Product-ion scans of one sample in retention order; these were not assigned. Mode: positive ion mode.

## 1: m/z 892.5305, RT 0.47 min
# mass/charge	abundance
832.731	0.29
848.761	0.29
861.396	0.12
861.503	0.12
861.719	0.12
862.279	0.12
862.881	0.12
870.676	0.12
870.930	0.12
871.139	0.12
874.574	0.12
874.658	0.12
875.548	0.12
882.754	0.12
884.509	0.12
888.657	0.12
892.528	1.00

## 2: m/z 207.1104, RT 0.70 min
# mass/charge	abundance
55.063	0.03
133.087	0.07
146.912	0.07
146.922	0.13
151.096	0.07
207.109	1.00

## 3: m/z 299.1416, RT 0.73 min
# mass/charge	abundance
88.116	0.16
282.223	0.16
299.143	1.00

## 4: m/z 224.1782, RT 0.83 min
# mass/charge	abundance
89.054	0.11
89.064	0.11
101.100	0.11
151.096	0.11
151.106	0.11
165.045	0.11
182.163	0.11
207.148	0.28
207.156	0.83
207.160	1.00
224.181	0.55

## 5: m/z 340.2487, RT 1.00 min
# mass/charge	abundance
59.057	0.05
88.106	0.05
180.186	0.05
193.213	0.05
196.851	0.05
197.131	0.05
213.963	0.05
238.130	0.05
239.130	0.05
241.192	0.05
248.145	0.05
249.094	0.05
340.245	1.00
340.252	0.52

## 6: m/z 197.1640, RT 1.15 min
# mass/charge	abundance
57.035	0.20
113.034	1.00
152.923	0.61
152.928	1.00
155.080	1.00
155.083	1.00

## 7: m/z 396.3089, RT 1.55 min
# mass/charge	abundance
59.060	0.04
85.029	0.04
295.203	0.04
295.227	0.04
308.956	0.04
379.325	0.09
396.308	1.00
396.313	0.82

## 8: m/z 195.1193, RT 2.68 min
# mass/charge	abundance
88.109	0.05
89.063	0.10
133.084	0.16
151.096	0.10
153.077	0.10
163.077	0.10
195.119	1.00
195.123	0.42

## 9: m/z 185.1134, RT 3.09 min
# mass/charge	abundance
57.079	0.04
84.080	0.08
144.058	0.08
170.098	0.04
185.113	1.00
185.116	0.76

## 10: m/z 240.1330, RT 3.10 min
# mass/charge	abundance
73.033	0.06
127.082	0.25
127.087	0.25
180.980	0.19
198.095	0.12
198.121	0.12
240.137	1.00

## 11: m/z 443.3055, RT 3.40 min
# mass/charge	abundance
59.060	0.05
59.071	0.11
383.232	0.11
443.302	1.00
443.311	0.55

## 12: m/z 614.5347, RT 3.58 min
# mass/charge	abundance
281.248	0.41
317.259	0.47
317.264	0.88
317.271	1.00
317.281	0.53
597.498	0.47
614.534	0.71

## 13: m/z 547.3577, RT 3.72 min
# mass/charge	abundance
184.066	0.03
487.855	0.03
488.286	0.06
524.371	0.09
547.355	0.62
547.362	1.00

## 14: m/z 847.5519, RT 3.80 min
# mass/charge	abundance
185.081	0.06
829.533	0.13
829.557	0.13
829.687	0.06
830.131	0.06
844.908	0.06
847.555	1.00

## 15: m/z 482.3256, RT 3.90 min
# mass/charge	abundance
341.291	0.22
341.301	0.67
341.306	0.67
465.367	0.17
482.322	1.00
482.328	0.89

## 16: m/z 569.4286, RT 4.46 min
# mass/charge	abundance
249.165	0.09
477.358	0.09
477.367	0.14
552.461	0.14
569.426	0.86
569.436	1.00

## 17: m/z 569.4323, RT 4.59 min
# mass/charge	abundance
477.354	0.20
552.438	0.10
552.468	0.15
569.433	1.00

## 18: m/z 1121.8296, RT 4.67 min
# mass/charge	abundance
687.881	0.07
879.884	0.07
1059.719	0.15
1121.826	1.00

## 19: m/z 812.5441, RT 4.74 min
# mass/charge	abundance
184.066	0.04
750.990	0.07
794.527	0.15
794.547	0.15
812.546	1.00

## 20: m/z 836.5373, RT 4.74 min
# mass/charge	abundance
446.336	0.05
836.531	0.81
836.539	0.43
836.547	1.00

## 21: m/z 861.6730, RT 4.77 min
# mass/charge	abundance
177.110	0.03
861.668	0.95
861.677	1.00

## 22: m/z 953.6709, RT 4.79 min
# mass/charge	abundance
953.467	0.10
953.554	0.10
953.571	0.16
953.584	0.21
953.628	0.16
953.637	0.26
953.659	0.79
953.667	1.00
953.685	0.57
953.702	0.26
953.711	0.16
953.741	0.10
953.894	0.05
953.960	0.05
954.095	0.10

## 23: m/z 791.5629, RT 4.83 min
# mass/charge	abundance
177.115	0.04
252.181	0.04
773.544	0.12
791.551	0.56
791.563	1.00
791.571	0.48

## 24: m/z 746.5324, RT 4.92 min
# mass/charge	abundance
75.103	0.05
728.483	0.11
728.502	0.17
746.532	1.00
746.543	0.50

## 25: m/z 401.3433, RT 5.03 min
# mass/charge	abundance
95.094	0.04
107.048	0.04
111.120	0.04
119.086	0.04
224.140	0.04
239.082	0.04
240.219	0.04
253.201	0.04
259.248	0.04
299.212	0.04
316.894	0.04
341.855	0.04
342.100	0.04
343.209	0.04
401.342	1.00

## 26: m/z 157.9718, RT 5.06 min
# mass/charge	abundance
54.987	0.02
97.992	0.04
98.962	0.13
98.974	0.52
98.976	1.00
100.032	0.02
102.087	0.04
116.946	0.04
139.999	0.08
157.973	0.10

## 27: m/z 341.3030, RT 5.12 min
# mass/charge	abundance
59.061	0.33
322.977	0.34
341.299	1.00

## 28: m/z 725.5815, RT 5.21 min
# mass/charge	abundance
664.002	0.11
725.582	1.00

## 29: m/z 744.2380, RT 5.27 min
# mass/charge	abundance
744.212	0.16
744.219	0.22
744.231	0.19
744.246	0.28
744.258	0.22
744.281	0.10
744.420	0.06
744.474	0.10
744.528	0.13
744.547	0.19
744.562	1.00
744.574	0.55
744.586	0.52
744.605	0.29
744.616	0.10

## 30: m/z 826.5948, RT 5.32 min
# mass/charge	abundance
790.563	0.14
808.529	0.09
808.565	0.24
808.589	0.29
808.605	0.19
824.792	0.05
826.583	0.95
826.599	1.00
826.607	0.66

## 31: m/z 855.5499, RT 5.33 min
# mass/charge	abundance
86.066	0.05
853.907	0.05
855.539	1.00
855.547	0.72

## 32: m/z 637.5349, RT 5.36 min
# mass/charge	abundance
637.312	0.08
637.398	0.08
637.444	0.41
637.462	0.56
637.469	0.74
637.480	1.00
637.490	0.30
637.505	0.23
637.519	0.26
637.533	0.33
637.544	0.23
637.947	0.08
637.958	0.23
637.965	0.43
637.976	0.28
637.990	0.15

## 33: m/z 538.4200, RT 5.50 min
# mass/charge	abundance
281.050	0.13
282.048	0.13
505.094	0.13
521.122	0.13
538.415	0.87
538.422	1.00

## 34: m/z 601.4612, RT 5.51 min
# mass/charge	abundance
261.126	0.03
601.453	1.00
601.460	0.97
601.467	0.59

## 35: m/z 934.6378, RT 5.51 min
# mass/charge	abundance
153.089	0.04
805.474	0.09
934.625	1.00
934.634	0.73
934.646	0.76

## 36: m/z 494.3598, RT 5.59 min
# mass/charge	abundance
103.135	0.05
140.122	0.05
409.104	0.05
409.175	0.05
410.986	0.05
433.020	0.05
433.932	0.05
434.223	0.05
435.237	0.05
476.340	0.11
494.358	1.00

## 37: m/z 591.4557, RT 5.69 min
# mass/charge	abundance
361.237	0.05
400.853	0.05
421.270	0.05
442.834	0.05
490.227	0.05
501.187	0.05
503.834	0.05
513.237	0.05
530.914	0.05
533.329	0.05
547.022	0.05
547.812	0.05
547.889	0.05
547.941	0.10
548.233	0.05
591.453	0.74
591.460	1.00

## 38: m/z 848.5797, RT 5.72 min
# mass/charge	abundance
790.538	0.14
830.543	0.21
830.555	0.14
830.572	0.18
830.588	0.14
848.576	1.00
848.585	0.66

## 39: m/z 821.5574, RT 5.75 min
# mass/charge	abundance
184.074	0.11
780.539	0.11
804.543	0.27
804.563	0.27
821.552	1.00
821.564	0.66

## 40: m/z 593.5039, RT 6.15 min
# mass/charge	abundance
584.950	0.39
593.496	0.61
593.510	1.00

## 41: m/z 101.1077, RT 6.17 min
# mass/charge	abundance
55.054	0.05
55.059	0.05
55.064	0.05
56.052	0.05
56.988	0.05
56.996	0.05
58.030	0.05
58.068	0.05
59.054	0.10
59.064	0.37
59.069	0.10
59.073	0.05
60.046	0.05
101.105	0.58
101.108	1.00

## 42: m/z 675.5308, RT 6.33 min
# mass/charge	abundance
184.066	0.05
462.309	0.05
486.361	0.05
513.844	0.05
552.305	0.05
569.851	0.05
571.931	0.05
587.946	0.05
593.258	0.05
594.449	0.05
615.245	0.05
675.530	1.00

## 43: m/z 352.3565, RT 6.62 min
# mass/charge	abundance
74.094	0.08
352.355	1.00
352.360	0.58

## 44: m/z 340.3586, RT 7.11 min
# mass/charge	abundance
59.060	0.04
59.065	0.04
213.141	0.04
216.957	0.04
219.133	0.04
224.142	0.04
238.054	0.04
256.165	0.04
280.015	0.04
280.115	0.04
299.295	0.07
340.354	1.00
340.362	0.55

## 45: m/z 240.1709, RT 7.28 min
# mass/charge	abundance
82.032	0.16
127.088	1.00
134.087	0.33
180.979	0.67
198.086	0.33

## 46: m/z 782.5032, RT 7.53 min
# mass/charge	abundance
675.517	0.15
697.499	0.07
720.503	0.11
764.546	0.07
782.504	1.00

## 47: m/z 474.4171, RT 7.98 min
# mass/charge	abundance
59.063	0.09
59.068	0.14
416.344	0.14
416.362	0.27
416.370	0.32
416.382	0.18
474.413	1.00

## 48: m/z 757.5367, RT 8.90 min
# mass/charge	abundance
184.072	0.16
705.539	0.05
705.565	0.16
757.544	1.00

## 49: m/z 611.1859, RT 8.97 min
# mass/charge	abundance
215.130	0.05
355.068	0.09
356.061	0.14
611.183	0.67
611.190	1.00

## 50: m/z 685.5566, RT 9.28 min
# mass/charge	abundance
430.099	0.11
570.511	0.11
570.538	0.22
570.555	0.33
668.514	0.11
685.550	0.55
685.561	1.00

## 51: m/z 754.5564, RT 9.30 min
# mass/charge	abundance
754.500	0.07
754.524	0.44
754.535	0.42
754.555	1.00
754.563	0.93
754.574	0.95
754.586	0.67
754.617	0.09
754.629	0.07
754.745	0.02
754.997	0.02
755.040	0.02

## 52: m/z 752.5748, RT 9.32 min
# mass/charge	abundance
287.266	0.05
295.179	0.05
295.312	0.05
349.208	0.05
369.356	0.11
569.295	0.05
611.511	0.05
637.546	0.05
641.183	0.05
650.029	0.05
752.566	0.94
752.574	0.72
752.585	1.00

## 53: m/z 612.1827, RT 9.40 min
# mass/charge	abundance
207.033	0.03
221.083	0.03
355.073	0.03
356.059	0.03
357.067	0.10
595.466	0.07
610.310	0.07
612.179	1.00
612.190	0.83

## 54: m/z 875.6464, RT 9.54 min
# mass/charge	abundance
758.548	0.16
817.556	0.16
817.576	0.27
817.584	0.38
817.604	0.38
817.620	0.22
875.648	0.82
875.656	1.00

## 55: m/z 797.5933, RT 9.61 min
# mass/charge	abundance
184.070	0.04
795.156	0.04
797.588	0.97
797.604	1.00

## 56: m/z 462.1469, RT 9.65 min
# mass/charge	abundance
341.014	0.17
429.077	0.27
429.089	0.27
429.098	0.24
445.099	0.17
445.104	0.41
445.113	0.48
445.119	1.00
445.125	0.65
445.131	0.55
462.145	0.83

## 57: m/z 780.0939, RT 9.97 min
# mass/charge	abundance
753.574	0.44
753.624	0.72
754.606	0.58
775.568	0.72
775.596	0.72
780.100	1.00

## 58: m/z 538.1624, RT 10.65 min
# mass/charge	abundance
283.048	0.14
283.052	0.18
505.087	0.18
520.499	0.14
520.521	0.18
521.124	0.14
521.134	0.18
538.159	0.91
538.169	1.00

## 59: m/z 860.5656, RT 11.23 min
# mass/charge	abundance
808.575	0.46
860.553	0.53
860.565	0.92
860.573	1.00

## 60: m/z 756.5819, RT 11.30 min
# mass/charge	abundance
60.060	0.05
184.069	0.10
217.179	0.05
319.233	0.05
370.118	0.05
756.584	1.00

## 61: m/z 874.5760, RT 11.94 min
# mass/charge	abundance
814.501	0.18
816.652	0.14
874.566	0.86
874.575	0.90
874.587	1.00

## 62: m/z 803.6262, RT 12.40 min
# mass/charge	abundance
59.064	0.04
413.278	0.09
796.599	0.09
796.619	0.18
796.631	0.18
803.621	0.64
803.637	1.00

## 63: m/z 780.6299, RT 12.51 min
# mass/charge	abundance
59.064	0.08
780.622	1.00

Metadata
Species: Homo sapiens
Preparation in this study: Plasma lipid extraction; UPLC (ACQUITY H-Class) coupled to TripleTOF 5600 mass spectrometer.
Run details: clinical group: cervical intraepithelial neoplasia grade 1; material: plasma
Project: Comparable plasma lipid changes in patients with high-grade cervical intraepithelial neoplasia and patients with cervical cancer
